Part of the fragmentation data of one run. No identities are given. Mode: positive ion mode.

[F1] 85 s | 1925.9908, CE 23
1071.4879 [100]; 169.8823 [84]; 1749.8097 [84]; 157.4336 [82]; 361.6494 [80]; 342.7502 [78]; 1153.2705 [78]; 234.5058 [73]; 183.8954 [73]

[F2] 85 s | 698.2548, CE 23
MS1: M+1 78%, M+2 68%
369.1225 [100]; 221.0847 [89]; 295.1035 [81]; 239.0958 [79]; 349.9526 [60]; 325.2100 [55]; 163.0932 [53]; 226.2735 [51]; 181.8743 [51]; 511.9001 [50]; 239.7754 [50]

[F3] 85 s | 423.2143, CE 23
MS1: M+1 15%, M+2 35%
423.2139 [100]; 63.9925 [10]; 306.7643 [9]; 352.3430 [9]; 203.9350 [8]; 89.0600 [8]; 59.0117 [8]

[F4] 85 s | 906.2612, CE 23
429.0889 [100]; 355.0701 [72]; 771.3906 [58]; 355.4323 [57]; 239.0958 [53]; 593.2753 [51]; 274.8205 [47]; 803.9832 [46]; 470.3368 [44]; 261.8788 [44]; 594.4364 [43]; 140.9301 [42]

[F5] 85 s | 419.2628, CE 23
202.0656 [100]; 272.7280 [53]; 136.0331 [50]; 360.7691 [47]; 383.7828 [47]; 297.7915 [46]; 154.8140 [46]; 112.8988 [46]; 94.0098 [44]

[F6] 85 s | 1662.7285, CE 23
773.9849 [100]; 1609.8025 [90]; 201.0119 [82]; 493.1624 [76]; 957.7378 [75]; 834.2498 [74]; 152.5171 [73]

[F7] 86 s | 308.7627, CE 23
80.9480 [100]; 202.0656 [43]; 64.3613 [20]; 196.7721 [20]; 56.5389 [20]

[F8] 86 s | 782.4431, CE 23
432.6936 [100]; 490.6524 [78]; 430.6969 [75]; 548.6108 [67]; 550.6075 [39]; 488.6558 [39]; 606.5691 [31]; 546.6142 [30]; 256.8209 [29]; 374.7356 [26]; 372.7376 [26]; 608.5656 [23]; 434.6911 [20]; 314.7795 [18]; 254.8241 [16]; 428.7015 [14]; 316.7766 [11]; 258.8189 [11]; 198.8624 [9]; 196.8656 [9]; 666.5249 [9]; 370.7421 [8]; 664.5275 [7]; 604.5729 [6]; 486.6573 [6]; 312.7830 [5]; 376.7315 [5]; 490.6979 [4]

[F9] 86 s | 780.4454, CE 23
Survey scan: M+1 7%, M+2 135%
430.6970 [100]; 488.6553 [57]; 490.6526 [56]; 546.6147 [55]; 548.6108 [55]; 432.6936 [52]; 428.7006 [35]; 372.7378 [34]; 606.5694 [30]; 254.8239 [23]; 604.5725 [21]; 370.7407 [18]; 256.8209 [16]; 486.6587 [16]; 314.7796 [15]; 312.7833 [11]; 374.7359 [9]; 196.8660 [8]; 664.5275 [8]; 198.8627 [7]; 544.6161 [6]; 82.9451 [5]; 316.7754 [4]

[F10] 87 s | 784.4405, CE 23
432.6935 [100]; 550.6071 [74]; 434.6906 [71]; 490.6521 [68]; 430.6964 [52]; 548.6107 [50]; 374.7352 [42]; 608.5652 [35]; 256.8210 [27]; 610.5632 [26]; 372.7378 [26]; 552.6043 [23]; 314.7791 [18]; 316.7763 [17]; 258.8170 [17]; 488.6564 [15]; 376.7329 [14]; 198.8625 [12]; 668.5229 [10]; 546.6123 [10]; 666.5269 [10]; 606.5687 [9]; 254.8239 [8]; 196.8658 [8]; 428.6997 [7]; 202.0890 [7]; 82.9449 [7]; 312.7835 [6]

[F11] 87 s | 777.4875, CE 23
546.6151 [100]; 488.6567 [98]; 430.6964 [81]; 428.7001 [58]; 254.8237 [57]; 202.0889 [55]; 544.6193 [40]; 205.9856 [38]; 604.5679 [36]; 486.6581 [36]; 334.8939 [36]; 644.5382 [34]; 269.0451 [32]; 151.9297 [28]

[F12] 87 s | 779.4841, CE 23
430.6972 [100]; 488.6559 [98]; 546.6141 [67]; 490.6510 [56]; 548.6091 [54]; 432.6943 [54]; 604.5718 [47]; 372.7387 [47]; 428.6987 [41]; 254.8241 [41]; 196.8652 [39]; 606.5709 [28]; 132.8297 [23]; 680.8055 [22]; 93.8656 [22]; 286.2562 [21]; 256.8214 [20]; 447.9711 [20]; 82.9450 [19]; 312.7818 [19]

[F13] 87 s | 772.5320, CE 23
424.6790 [100]; 422.6826 [67]; 540.6440 [49]; 113.9960 [44]; 253.0435 [42]; 276.8211 [38]; 368.0684 [37]

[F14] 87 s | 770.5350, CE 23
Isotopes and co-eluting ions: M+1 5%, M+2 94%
80.9480 [100]; 202.0889 [92]; 509.4197 [61]; 594.9926 [60]; 91.9804 [54]; 131.8862 [54]; 221.2007 [48]; 93.9294 [47]; 123.0501 [46]; 171.9458 [45]; 182.8076 [42]

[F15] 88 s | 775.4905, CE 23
544.6190 [100]; 202.0891 [89]; 428.6986 [88]; 202.0659 [85]; 486.6596 [66]; 188.0105 [65]; 669.1487 [60]; 720.4274 [58]; 117.0132 [58]; 181.1535 [54]; 223.9129 [54]; 642.6381 [50]; 183.9585 [46]

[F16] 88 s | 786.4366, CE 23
434.6906 [100]; 432.6937 [85]; 550.6076 [69]; 552.6043 [66]; 436.6877 [52]; 490.6517 [37]; 610.5627 [34]; 256.8203 [32]; 374.7345 [29]; 548.6118 [26]; 376.7325 [22]; 258.8187 [21]; 608.5670 [19]; 316.7767 [17]; 554.6030 [15]; 430.6971 [15]; 612.5596 [13]; 668.5239 [11]; 198.8623 [11]; 202.0890 [10]; 82.9450 [10]; 314.7802 [9]; 372.7386 [9]; 318.7748 [7]; 260.8158 [7]; 670.5179 [7]; 628.4166 [6]; 254.8237 [6]

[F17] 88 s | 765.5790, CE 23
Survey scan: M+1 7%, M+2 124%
576.9133 [100]; 235.0845 [92]; 225.1399 [92]; 418.7150 [91]; 545.8396 [86]; 306.2102 [85]

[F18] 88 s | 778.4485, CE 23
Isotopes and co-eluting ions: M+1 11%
430.6963 [100]; 546.6142 [88]; 488.6551 [85]; 428.6998 [84]; 486.6590 [53]; 604.5721 [41]; 254.8236 [39]; 544.6193 [36]; 372.7379 [28]; 370.7404 [24]; 312.7820 [22]; 314.7795 [18]; 602.5765 [18]; 662.5303 [16]; 256.8214 [13]; 426.6786 [11]; 196.8657 [10]; 355.2752 [4]

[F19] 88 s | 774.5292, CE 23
424.6808 [100]; 426.6783 [54]; 685.4206 [41]; 109.8752 [37]; 90.1019 [35]; 197.2476 [34]; 196.9728 [33]; 417.1910 [33]; 136.9150 [29]

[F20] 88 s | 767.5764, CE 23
202.0658 [100]; 532.2250 [57]; 91.0911 [52]; 604.1271 [51]; 385.2936 [51]; 255.7891 [50]; 103.9592 [49]; 103.9017 [48]; 356.8106 [45]; 258.9885 [45]; 207.8985 [44]; 136.1190 [42]

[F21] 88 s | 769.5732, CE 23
535.2164 [100]; 82.2972 [94]; 122.5827 [91]; 204.7521 [89]; 154.0862 [89]; 135.3721 [88]; 491.0398 [85]; 233.5594 [85]; 103.2062 [84]; 306.5807 [80]; 193.7016 [78]

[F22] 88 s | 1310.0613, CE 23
782.4420 [100]; 784.4388 [99]; 786.4365 [45]; 780.4448 [42]; 960.3112 [16]; 958.3127 [16]; 778.4486 [9]; 956.3188 [8]; 1016.2738 [6]; 666.5228 [6]; 788.4346 [5]

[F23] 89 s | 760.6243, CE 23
299.0613 [100]; 505.1070 [57]; 301.0595 [48]; 300.0623 [46]; 431.0874 [45]; 417.0337 [41]; 355.0704 [40]; 281.0519 [38]; 430.0885 [33]; 359.0287 [32]; 239.0952 [25]; 503.1070 [25]; 415.0380 [25]; 357.0681 [25]; 283.0493 [24]; 504.1059 [23]; 429.0889 [22]; 221.0847 [20]; 360.0290 [20]; 202.0889 [20]; 755.6089 [19]; 356.0699 [18]; 416.0389 [17]; 361.0259 [17]; 282.0517 [16]; 567.1954 [14]; 225.0434 [14]; 240.0951 [13]

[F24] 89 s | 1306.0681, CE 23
780.4447 [100]; 782.4414 [92]; 778.4476 [38]; 784.4396 [28]; 956.3162 [18]; 958.3159 [10]; 954.3239 [7]; 1014.2762 [6]; 776.4502 [5]; 786.4354 [5]

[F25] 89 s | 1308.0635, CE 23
782.4417 [100]; 784.4391 [61]; 780.4450 [58]; 778.4477 [16]; 786.4349 [15]; 958.3160 [14]; 956.3176 [11]; 960.3138 [6]; 1016.2772 [5]; 666.5250 [4]

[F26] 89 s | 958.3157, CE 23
666.5255 [100]; 548.6104 [89]; 664.5268 [62]; 550.6072 [61]; 606.5685 [42]; 608.5670 [41]; 784.4415 [39]; 490.6529 [39]; 782.4426 [35]; 432.6950 [33]; 668.5206 [32]; 430.6975 [30]; 724.4837 [27]; 546.6140 [25]; 488.6548 [21]; 492.6502 [18]; 726.4810 [17]; 434.6914 [16]; 610.5621 [14]; 552.6055 [13]; 256.8215 [12]; 138.9063 [11]; 372.7376 [11]; 780.4471 [10]; 604.5727 [8]; 949.1329 [8]; 254.8240 [7]; 905.4808 [7]

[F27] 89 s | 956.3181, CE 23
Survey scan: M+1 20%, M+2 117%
664.5282 [100]; 548.6107 [74]; 666.5244 [57]; 546.6144 [44]; 662.5333 [42]; 606.5698 [36]; 782.4423 [35]; 432.6932 [35]; 430.6954 [32]; 490.6538 [31]; 550.6091 [27]; 608.5665 [25]; 604.5725 [24]; 488.6558 [22]; 780.4456 [21]; 724.4817 [20]; 256.8220 [17]; 722.4883 [15]; 254.8241 [13]; 428.6994 [12]; 544.6161 [10]; 372.7398 [8]; 660.5276 [8]; 486.6629 [8]; 832.7810 [7]; 680.4856 [6]; 285.8388 [6]; 140.8737 [6]

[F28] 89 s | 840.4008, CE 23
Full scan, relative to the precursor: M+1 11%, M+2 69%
780.4457 [100]; 782.4425 [97]; 548.6113 [91]; 432.6938 [74]; 784.4405 [71]; 490.6549 [68]; 430.6977 [66]; 202.0890 [46]; 606.5697 [45]; 196.8658 [45]; 488.6561 [44]; 550.6085 [43]; 258.8192 [41]; 198.8628 [40]; 608.5663 [39]; 428.7013 [38]; 254.8238 [38]; 546.6159 [37]; 598.9551 [36]; 664.5265 [36]; 256.8213 [35]; 763.2591 [31]; 547.2734 [30]; 281.1026 [29]; 754.4472 [27]

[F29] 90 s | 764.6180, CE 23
85.0656 [100]; 80.5785 [89]; 141.9825 [81]; 468.9620 [81]; 121.4280 [77]; 85.5784 [74]

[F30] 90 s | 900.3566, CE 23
432.6942 [100]; 550.6072 [98]; 548.6093 [91]; 608.5667 [56]; 666.5229 [54]; 490.6525 [48]; 430.6978 [37]; 782.4392 [35]; 780.4445 [34]; 784.4375 [32]; 256.8215 [28]; 552.6033 [25]; 434.6904 [24]; 606.5678 [22]; 140.9037 [20]; 103.9548 [19]; 545.6322 [19]; 546.6124 [18]; 389.1414 [18]

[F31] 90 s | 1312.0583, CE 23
784.4389 [100]; 786.4355 [76]; 782.4416 [64]; 788.4319 [27]; 780.4448 [14]; 960.3142 [13]; 962.3098 [12]; 958.3156 [11]; 1018.2682 [5]; 668.5233 [4]

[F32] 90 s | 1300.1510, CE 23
782.4419 [100]; 778.4479 [76]; 784.4387 [73]; 780.4457 [59]; 776.4512 [46]; 786.4377 [27]; 960.3171 [21]; 958.3215 [16]; 952.3189 [13]; 1018.2711 [12]; 956.3107 [11]; 202.0657 [10]; 1016.2692 [9]; 347.0148 [8]; 1254.5594 [7]; 205.1707 [7]; 824.4191 [6]; 300.2406 [6]; 243.2978 [6]; 139.9371 [5]; 347.0455 [5]

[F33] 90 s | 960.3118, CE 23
668.5234 [100]; 666.5250 [83]; 550.6093 [77]; 608.5670 [60]; 784.4433 [54]; 548.6093 [54]; 432.6936 [48]; 490.6530 [46]; 610.5649 [45]; 552.6055 [45]; 664.5280 [43]; 434.6921 [40]; 670.5191 [36]; 726.4807 [31]; 492.6506 [30]; 786.4372 [30]; 430.6980 [29]; 606.5695 [25]; 256.8218 [21]; 374.7353 [18]; 782.4448 [17]; 138.9071 [17]; 488.6545 [16]; 546.6123 [14]; 415.6715 [13]; 114.8839 [13]; 261.0885 [12]; 612.5596 [12]

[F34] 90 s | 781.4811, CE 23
432.6930 [100]; 430.6966 [87]; 490.6526 [80]; 548.6117 [66]; 550.6094 [54]; 488.6566 [38]; 256.8216 [36]; 492.6507 [36]; 434.6910 [36]; 546.6154 [35]; 82.9451 [29]; 608.5685 [28]; 372.7397 [27]; 198.8623 [27]; 202.0890 [27]; 606.5694 [25]; 254.8251 [23]; 374.7359 [22]; 314.7799 [21]; 368.7702 [14]; 446.2244 [14]; 186.1467 [13]; 204.8074 [13]

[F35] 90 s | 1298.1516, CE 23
782.4407 [100]; 780.4443 [66]; 784.4424 [50]; 778.4484 [22]; 958.3165 [22]; 786.4368 [20]; 956.3239 [19]; 776.4530 [18]; 960.3203 [13]; 418.2831 [9]; 230.1262 [7]; 956.4616 [6]; 448.0232 [6]

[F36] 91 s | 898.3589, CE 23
548.6116 [100]; 430.6968 [52]; 490.6523 [47]; 780.4488 [47]; 606.5705 [42]; 550.6083 [39]; 432.6946 [37]; 664.5289 [36]; 546.6144 [36]; 138.9067 [29]; 608.5695 [29]; 604.5693 [24]; 782.4460 [19]; 154.1501 [19]; 164.9556 [18]; 518.9104 [18]; 109.0907 [17]; 230.2045 [17]; 188.2397 [16]; 284.3507 [16]; 240.9369 [16]; 104.8746 [16]

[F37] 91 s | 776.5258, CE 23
428.6998 [100]; 544.6173 [71]; 486.6575 [69]; 370.7418 [31]; 254.8239 [30]; 602.5781 [27]; 312.7828 [20]; 426.6764 [12]; 196.8654 [12]; 424.6789 [11]; 281.9185 [11]; 307.7119 [10]; 320.7042 [10]; 143.9258 [8]

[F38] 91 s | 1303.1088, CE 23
782.4412 [100]; 780.4443 [93]; 784.4396 [64]; 778.4464 [48]; 956.3207 [22]; 958.3154 [21]; 786.4391 [21]; 954.3211 [16]; 776.4526 [11]; 960.3135 [10]; 1014.2765 [9]; 202.0889 [8]; 664.5276 [7]; 531.6523 [5]; 1301.0177 [5]; 269.2456 [5]

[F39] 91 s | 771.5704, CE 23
202.0888 [100]; 690.1403 [52]; 99.2185 [49]; 111.1653 [48]

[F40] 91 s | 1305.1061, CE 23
782.4412 [100]; 780.4443 [76]; 784.4394 [71]; 786.4354 [35]; 778.4475 [25]; 958.3161 [16]; 960.3135 [11]; 788.4354 [11]; 956.3168 [10]; 954.3230 [6]; 790.6779 [5]; 1016.2682 [5]; 1130.9387 [4]; 664.5310 [4]

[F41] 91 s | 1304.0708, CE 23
780.4448 [100]; 778.4476 [70]; 782.4417 [51]; 954.3211 [20]; 784.4386 [17]; 956.3203 [14]; 776.4495 [13]; 786.4366 [10]; 788.4330 [6]; 952.3206 [5]; 664.5287 [5]

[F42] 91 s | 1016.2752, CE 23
666.5240 [100]; 664.5282 [85]; 782.4424 [76]; 548.6110 [68]; 550.6083 [60]; 203.0853 [50]; 546.6138 [44]; 780.4467 [39]; 606.5688 [39]; 668.5239 [35]; 430.6980 [34]; 784.4400 [31]; 432.6930 [27]; 490.6519 [26]; 608.5660 [18]; 722.4880 [18]; 724.4857 [16]; 610.5613 [16]; 604.5719 [13]; 488.6563 [13]; 742.2076 [13]; 726.4795 [12]; 552.6112 [12]; 318.8316 [11]; 256.8203 [11]; 303.1698 [9]

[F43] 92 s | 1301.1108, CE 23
780.4451 [100]; 782.4417 [94]; 778.4483 [67]; 784.4413 [52]; 786.4390 [24]; 954.3223 [18]; 956.3215 [18]; 958.3123 [15]; 776.4575 [12]; 202.0890 [10]; 662.5262 [8]; 788.4378 [7]; 569.2266 [6]; 174.8354 [6]; 252.2856 [6]; 339.3292 [6]; 236.1292 [5]; 555.4827 [5]; 354.2387 [5]

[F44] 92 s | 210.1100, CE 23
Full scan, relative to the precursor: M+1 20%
210.1100 [100]; 202.0891 [2]

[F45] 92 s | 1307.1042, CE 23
782.4423 [100]; 784.4388 [85]; 780.4449 [60]; 786.4377 [49]; 788.4332 [18]; 958.3148 [17]; 778.4485 [17]; 960.3135 [12]; 956.3190 [8]; 664.5291 [6]; 962.3051 [6]; 780.5306 [5]; 153.9830 [5]; 812.2776 [5]; 193.1934 [5]; 329.9504 [5]; 349.1861 [5]; 381.3394 [4]

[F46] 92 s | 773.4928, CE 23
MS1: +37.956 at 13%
412.1613 [100]; 567.9337 [91]; 150.1069 [86]; 143.0836 [82]; 166.8467 [78]

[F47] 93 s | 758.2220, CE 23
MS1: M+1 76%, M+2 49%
299.0620 [100]; 429.0884 [69]; 503.1076 [56]; 355.0703 [49]; 415.0369 [43]; 359.0285 [40]; 281.0500 [25]; 239.0954 [19]; 221.0849 [17]; 167.0555 [14]; 341.0186 [11]; 149.0446 [10]; 758.2206 [9]; 202.0891 [8]; 295.1039 [8]; 225.0434 [8]; 134.9398 [5]; 327.2632 [5]; 724.4906 [5]; 202.9963 [5]; 318.2342 [5]; 398.0095 [5]; 203.7706 [4]; 134.1455 [4]

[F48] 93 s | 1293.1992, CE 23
782.4426 [100]; 780.4460 [81]; 784.4394 [62]; 778.4495 [30]; 958.3142 [26]; 1016.2739 [22]; 786.4359 [22]; 956.3192 [20]; 1014.2769 [17]; 202.0889 [15]; 776.4581 [11]; 960.3096 [10]; 784.1325 [9]; 405.2289 [9]; 984.6210 [9]; 930.7090 [8]; 264.7480 [8]; 713.7686 [8]; 433.2647 [8]; 293.9663 [8]; 176.1553 [7]

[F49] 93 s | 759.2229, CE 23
299.0618 [100]; 504.1087 [66]; 430.0893 [56]; 300.0627 [53]; 429.0902 [45]; 356.0705 [42]; 281.0517 [37]; 355.0698 [36]; 503.1076 [36]; 416.0376 [34]; 359.0294 [29]; 415.0355 [24]; 239.0956 [23]; 282.0509 [23]; 360.0296 [20]; 341.0180 [19]; 149.0452 [19]; 225.0432 [18]; 342.0197 [18]; 221.0847 [16]; 572.1305 [12]; 90.0528 [11]; 590.1597 [11]; 222.0851 [11]; 311.0989 [10]; 109.0709 [10]; 203.0712 [10]

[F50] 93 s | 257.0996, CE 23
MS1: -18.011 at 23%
257.0995 [100]; 80.9479 [6]; 243.0157 [4]; 82.9449 [2]; 138.9062 [1]; 198.8618 [1]; 140.9032 [1]; 198.9956 [1]; 229.0005 [1]; 177.0109 [1]; 90.1018 [1]; 79.9922 [1]

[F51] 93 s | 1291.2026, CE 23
780.4437 [100]; 782.4409 [84]; 778.4509 [58]; 784.4402 [48]; 956.3190 [35]; 202.0889 [15]; 1016.2733 [15]; 202.0658 [14]; 954.3243 [14]; 1012.2874 [12]; 786.4407 [12]; 761.3909 [10]; 174.2130 [10]; 445.1999 [10]; 731.1062 [10]; 418.9009 [9]; 309.2321 [9]; 137.9627 [9]

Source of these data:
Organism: Homo sapiens
MS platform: Thermo Orbitrap Exploris 240
Study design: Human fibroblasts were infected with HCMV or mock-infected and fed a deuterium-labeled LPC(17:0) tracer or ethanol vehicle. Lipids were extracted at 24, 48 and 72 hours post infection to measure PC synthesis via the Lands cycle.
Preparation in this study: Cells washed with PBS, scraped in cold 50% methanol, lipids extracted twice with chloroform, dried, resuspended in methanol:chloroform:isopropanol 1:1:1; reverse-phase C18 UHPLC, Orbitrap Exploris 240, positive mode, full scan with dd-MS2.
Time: 24 hours post infection
Strain: HFF-hTERT fibroblasts
Treatment: mock infection
Material: cultured fibroblast cells
Study: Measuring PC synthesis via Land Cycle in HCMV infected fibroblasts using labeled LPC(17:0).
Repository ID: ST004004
